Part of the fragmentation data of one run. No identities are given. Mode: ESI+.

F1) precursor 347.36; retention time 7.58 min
347.33=25%|305.24=21%|197.24=24%|166.29=8%|151.09=100%|142.16=15%|134.09=20%|133.92=8%|133.08=67%|127.96=24%|117.12=23%|104.26=17%

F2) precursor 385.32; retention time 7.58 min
385.72=3%|385.62=4%|385.37=4%|385.28=70%|383.74=4%|383.60=4%|383.44=6%|383.28=100%|383.18=8%|382.14=5%|381.73=6%|380.81=8%|377.30=5%|365.14=4%|360.26=11%|353.99=6%|342.15=8%|338.34=12%|320.86=7%|312.72=8%|307.05=9%|261.90=6%|251.09=10%|170.53=8%|167.98=7%|111.17=10%

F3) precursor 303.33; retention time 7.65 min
303.59=34%|303.29=36%|303.21=25%|303.16=35%|301.22=51%|301.08=28%|173.08=5%|160.15=41%|107.07=100%

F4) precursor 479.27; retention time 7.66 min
479.54=7%|479.27=15%|479.20=16%|477.33=13%|441.30=4%|415.05=8%|414.57=8%|414.32=11%|414.22=6%|414.18=4%|413.32=13%|413.22=7%|412.36=5%|412.22=20%|411.52=7%|411.39=7%|411.21=100%|385.17=9%|329.63=10%|302.42=10%|281.25=9%|197.13=13%|181.57=9%|151.12=14%|142.94=12%

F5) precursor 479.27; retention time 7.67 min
479.21=5%|478.92=18%|477.34=7%|461.43=9%|454.90=15%|414.22=12%|413.62=5%|413.31=11%|413.21=14%|412.89=5%|412.22=15%|411.21=100%|398.52=10%|351.31=7%|350.31=13%|308.20=14%|301.31=8%|246.92=17%|244.16=18%|238.06=12%|236.46=6%|165.28=15%|150.12=10%

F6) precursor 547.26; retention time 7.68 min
547.42=30%|547.31=46%|547.24=12%|547.19=35%|545.43=34%|545.39=83%|544.28=43%|531.13=20%|449.24=41%|434.88=43%|429.22=27%|414.21=21%|413.22=31%|413.20=28%|413.01=26%|412.73=43%|412.21=61%|411.22=100%|408.83=51%|354.29=37%|331.70=13%|331.25=53%|325.27=32%|292.13=29%|250.87=49%|245.85=10%|234.19=32%|142.93=40%

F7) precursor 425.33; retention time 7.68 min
425.63=2%|425.49=2%|425.36=2%|425.29=100%|425.21=4%|423.76=7%|423.67=4%|423.38=4%|423.26=5%|422.37=4%|422.33=7%|422.26=4%|419.10=2%|388.20=5%|378.19=3%|374.22=7%|335.15=4%|325.27=7%|315.12=4%|282.23=4%|271.24=5%|245.98=4%|208.91=2%|178.03=7%|133.05=6%

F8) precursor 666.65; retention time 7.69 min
663.15=11%|648.75=13%|594.84=10%|549.67=11%|413.20=10%|411.21=14%|366.13=12%|365.14=10%|350.30=14%|340.11=9%|339.44=11%|339.25=100%|338.10=13%|337.10=46%|336.21=10%|324.78=11%|311.79=10%|311.29=10%|300.70=19%|286.45=9%|230.53=11%|227.95=14%|226.99=12%|226.96=12%|215.13=13%|129.96=11%|124.89=9%|81.32=9%

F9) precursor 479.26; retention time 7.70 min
479.25=23%|479.20=18%|476.32=10%|435.09=10%|422.51=19%|421.80=7%|414.22=19%|413.25=14%|413.21=21%|412.22=31%|411.48=3%|411.21=100%|409.84=14%|408.27=14%|397.46=5%|397.26=19%|376.32=9%|367.29=17%|331.26=13%|285.16=13%|226.95=14%|221.08=13%|162.94=13%|142.94=28%|101.03=18%

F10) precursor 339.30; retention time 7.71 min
339.56=2%|339.25=100%|339.18=7%|339.10=6%|337.12=7%|337.10=13%|336.76=3%|335.45=5%|321.32=7%|302.83=4%|242.33=6%|224.89=5%|180.97=5%|177.84=4%|177.67=6%|107.33=4%

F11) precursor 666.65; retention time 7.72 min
666.34=26%|664.93=32%|664.55=25%|663.32=21%|635.95=37%|635.43=28%|599.16=30%|496.33=23%|453.26=39%|430.90=38%|411.23=21%|382.69=36%|365.13=37%|362.92=23%|340.25=37%|339.25=100%|338.52=38%|337.10=39%|326.24=30%|297.25=57%|292.91=31%|280.92=33%|257.34=30%|255.44=20%|245.20=30%|226.95=37%|174.41=23%|92.69=25%

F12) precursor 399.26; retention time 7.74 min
399.33=32%|399.21=100%|397.28=36%|392.20=37%|321.37=26%|263.12=24%|209.11=27%|205.97=22%|121.89=4%

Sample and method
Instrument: maXis
Preparation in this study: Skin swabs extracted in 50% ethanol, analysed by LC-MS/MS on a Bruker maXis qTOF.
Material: beauty product
Run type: standard
Dataset: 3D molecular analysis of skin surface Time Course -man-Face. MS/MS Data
